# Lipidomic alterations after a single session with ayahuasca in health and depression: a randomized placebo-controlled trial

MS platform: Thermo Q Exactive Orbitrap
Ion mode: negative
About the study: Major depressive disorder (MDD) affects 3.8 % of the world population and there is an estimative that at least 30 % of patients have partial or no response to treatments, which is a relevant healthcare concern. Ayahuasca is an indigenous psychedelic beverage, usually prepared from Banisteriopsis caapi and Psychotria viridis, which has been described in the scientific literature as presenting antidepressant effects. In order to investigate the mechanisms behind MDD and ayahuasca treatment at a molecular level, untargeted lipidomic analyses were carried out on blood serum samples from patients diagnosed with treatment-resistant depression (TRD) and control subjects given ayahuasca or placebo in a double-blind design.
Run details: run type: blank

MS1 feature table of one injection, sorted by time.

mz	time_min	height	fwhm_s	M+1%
677.6092	10.07	1.1e5	9	-
231.0872	10.07	9.9e4	4	-
409.4052	10.10	2.8e5	39	-
202.9970	10.10	1.9e5	35	-
287.9117	10.10	1.4e5	22	-
826.5608	10.10	1.3e5	14	-
469.3119	10.10	1.1e5	29	-
375.1663	10.11	1.7e5	13	-
537.6779	10.11	1.1e5	5	-
241.1446	10.12	1.6e5	39	-
717.3385	10.12	1.2e5	4	-
563.2844	10.13	2.1e5	30	-
471.2816	10.13	1.8e5	9	-
252.9788	10.13	1.7e5	6	-
343.1762	10.13	1.5e5	17	-
301.1293	10.13	1.3e5	7	-
213.0257	10.15	3.6e5	89	-
221.0667	10.15	2.1e5	27	-
744.2953	10.15	1.8e5	9	-
298.1564	10.15	1.8e5	6	-
659.5492	10.15	1.5e5	4	-
711.3048	10.15	1.4e5	7	-
224.9930	10.15	1.4e5	11	-
141.0112	10.16	2.8e5	13	-
431.2286	10.16	2.1e5	30	-
828.2824	10.16	1.6e5	12	-
209.9343	10.16	1.4e5	7	-
330.9473	10.16	1.4e5	5	-
713.2992	10.16	1.1e5	12	-
255.1241	10.17	1.8e5	4	-
431.0302	10.17	1.6e5	20	-
447.3337	10.18	3.8e5	18	-
211.1340	10.18	1.6e5	7	-
661.3474	10.18	1.5e5	9	-
329.1605	10.19	2.5e5	16	-
353.3426	10.19	2.1e5	44	-
271.2282	10.19	2.0e5	27	-
767.2867	10.19	1.8e5	18	-
562.2889	10.19	1.7e5	33	-
173.0456	10.19	1.7e5	4	-
173.1182	10.19	1.6e5	71	-
243.1601	10.19	1.6e5	7	-
537.0125	10.19	1.1e5	5	-
327.1807	10.21	2.3e5	27	-
301.1658	10.21	1.8e5	14	-
239.1289	10.21	1.8e5	14	-
300.2626	10.21	1.8e5	14	-
227.1654	10.21	1.7e5	13	-
127.0400	10.21	1.6e5	6	-
217.1082	10.21	1.5e5	28	-
445.2436	10.21	1.4e5	4	-
377.0038	10.22	2.0e5	14	-
350.9480	10.22	1.6e5	5	-
665.6096	10.22	1.6e5	9	-
501.4165	10.23	3.1e5	6	-
495.3399	10.23	2.6e5	22	-
866.5912	10.23	2.4e5	19	-
572.8226	10.23	1.8e5	5	-
226.1452	10.23	1.4e5	12	-
531.2846	10.24	2.4e5	6	-
373.0105	10.24	1.7e5	4	-
448.3351	10.24	1.6e5	8	-
259.1189	10.24	1.6e5	33	-
285.2712	10.24	1.3e5	7	-
345.1556	10.25	1.6e5	14	-
465.5744	10.25	1.3e5	6	-
141.0115	10.27	3.7e5	12	-
319.0340	10.27	2.4e5	10	-
621.5824	10.27	2.3e5	22	-
125.0972	10.27	1.7e5	28	-
733.5660	10.28	2.2e5	10	-
168.0302	10.28	1.8e5	7	-
203.9827	10.28	1.6e5	4	-
619.3496	10.29	2.2e5	12	-
330.9471	10.29	2.0e5	11	-
357.1921	10.29	1.9e5	16	-
677.2895	10.29	1.7e5	6	-
359.2076	10.29	1.6e5	6	-
595.2777	10.29	1.4e5	4	-
378.0588	10.30	1.7e5	36	-
209.9690	10.30	1.7e5	7	-
320.9972	10.30	1.7e5	9	-
333.1557	10.30	1.6e5	8	-
200.9452	10.31	2.6e5	28	-
825.3080	10.31	2.3e5	22	-
202.9969	10.31	2.1e5	8	-
224.0234	10.31	1.9e5	4	-
585.2780	10.31	1.3e5	4	-
156.9441	10.33	3.4e5	37	-
201.0770	10.33	2.2e5	14	-
500.9167	10.33	2.2e5	10	-
144.1111	10.33	2.0e5	10	-
387.2028	10.33	1.7e5	11	-
592.9214	10.34	2.7e5	10	-
287.0447	10.34	2.5e5	25	-
360.0169	10.34	2.2e5	17	-
257.1397	10.34	2.2e5	72	-
598.9383	10.34	1.5e5	3	-
140.9721	10.35	2.0e5	20	-
314.8736	10.35	1.9e5	10	-
209.9343	10.35	1.9e5	4	-
926.6317	10.35	1.8e5	6	-
375.1661	10.35	1.8e5	13	-
300.0809	10.36	2.9e5	22	-
435.8612	10.36	2.3e5	14	-
269.0133	10.36	1.7e5	14	-
973.7838	10.37	2.4e5	4	-
354.0138	10.37	2.2e5	4	-
537.2923	10.37	2.1e5	7	-
331.1401	10.37	2.0e5	23	-
199.1340	10.37	1.8e5	75	-
392.8933	10.37	1.4e5	8	-
359.1713	10.39	3.1e5	20	-
275.0264	10.39	2.3e5	15	-
264.1607	10.39	2.0e5	11	-
101.0608	10.39	1.9e5	65	-
331.1763	10.39	1.8e5	9	-
389.1816	10.39	1.7e5	6	-
294.8884	10.40	3.5e5	38	-
534.8211	10.40	2.7e5	17	-
537.6774	10.40	2.1e5	3	-
257.1032	10.40	2.1e5	20	-
216.9888	10.40	2.1e5	19	-
327.2543	10.40	1.5e5	4	-
437.0255	10.41	3.2e5	16	-
259.1552	10.41	2.8e5	10	-
369.3011	10.41	2.6e5	14	-
287.9118	10.41	2.2e5	16	-
378.9852	10.41	2.2e5	6	-
187.0977	10.41	2.1e5	6	-
403.1972	10.41	1.8e5	9	-
345.1556	10.41	1.8e5	4	-
512.8561	10.41	1.7e5	4	-
676.2926	10.42	3.4e5	36	-
285.0263	10.42	3.4e5	60	-
547.2615	10.42	2.6e5	11	-
168.0198	10.42	1.6e5	5	-
598.3514	10.43	3.7e5	19	-
766.3426	10.43	3.5e5	11	-
828.2826	10.43	3.1e5	11	-
375.2938	10.43	3.0e5	36	-
457.9991	10.43	2.9e5	108	-
192.1395	10.43	2.6e5	18	-
661.6143	10.43	2.4e5	7	-
597.2176	10.44	3.1e5	19	-
445.2571	10.44	3.1e5	11	-
491.2458	10.44	2.7e5	31	-
675.3468	10.44	2.5e5	6	-
572.8231	10.44	2.3e5	6	-
332.8842	10.44	2.2e5	8	-
371.1707	10.44	2.2e5	18	-
418.9677	10.46	3.8e5	48	-
630.3423	10.46	3.3e5	6	-
689.3087	10.46	3.1e5	22	-
644.3572	10.46	3.0e5	22	-
315.9274	10.47	3.9e5	36	-
312.8991	10.47	3.8e5	28	-
416.9758	10.47	3.4e5	48	-
314.9806	10.47	2.6e5	35	-
183.0330	10.47	2.4e5	42	-
124.8475	10.47	1.9e5	5	-
202.9970	10.47	1.8e5	6	-
375.8945	10.48	3.8e5	37	-
621.2080	10.48	3.3e5	26	-
328.9591	10.48	3.1e5	38	-
304.9643	10.48	3.1e5	30	-
141.0123	10.48	3.1e5	7	-
320.9966	10.48	2.6e5	4	-
744.2962	10.48	2.5e5	9	-
354.9256	10.48	2.3e5	11	-
650.7998	10.48	2.2e5	10	-
150.0018	10.48	2.2e5	4	-
711.3429	10.49	3.9e5	18	-
256.9460	10.49	3.7e5	26	-
156.0013	10.49	3.6e5	38	-
355.0107	10.49	3.6e5	31	-
268.9015	10.49	2.6e5	37	-
603.3244	10.49	2.5e5	7	-
820.3149	10.49	2.4e5	6	-
401.9999	10.49	2.4e5	14	-
217.0881	10.49	2.4e5	42	-
364.8893	10.49	2.3e5	22	-
144.1110	10.49	2.2e5	4	-
733.5660	10.50	3.2e5	11	70
759.5656	10.50	3.1e5	22	-
334.9385	10.50	2.9e5	39	-
264.1609	10.50	2.6e5	4	-
228.2050	10.50	2.3e5	19	-
314.9158	10.52	3.5e5	43	-
156.9985	10.52	2.9e5	16	-
478.9861	10.52	2.6e5	26	-
376.8915	10.52	2.3e5	21	-
617.2683	10.53	1.9e5	6	-
563.2767	10.54	3.3e5	16	-
372.8864	10.54	3.2e5	47	-
216.9887	10.54	2.5e5	5	-
378.9848	10.54	2.3e5	7	-
382.9153	10.54	2.2e5	3	-
484.2656	10.54	1.8e5	4	-
396.8767	10.55	3.3e5	45	-
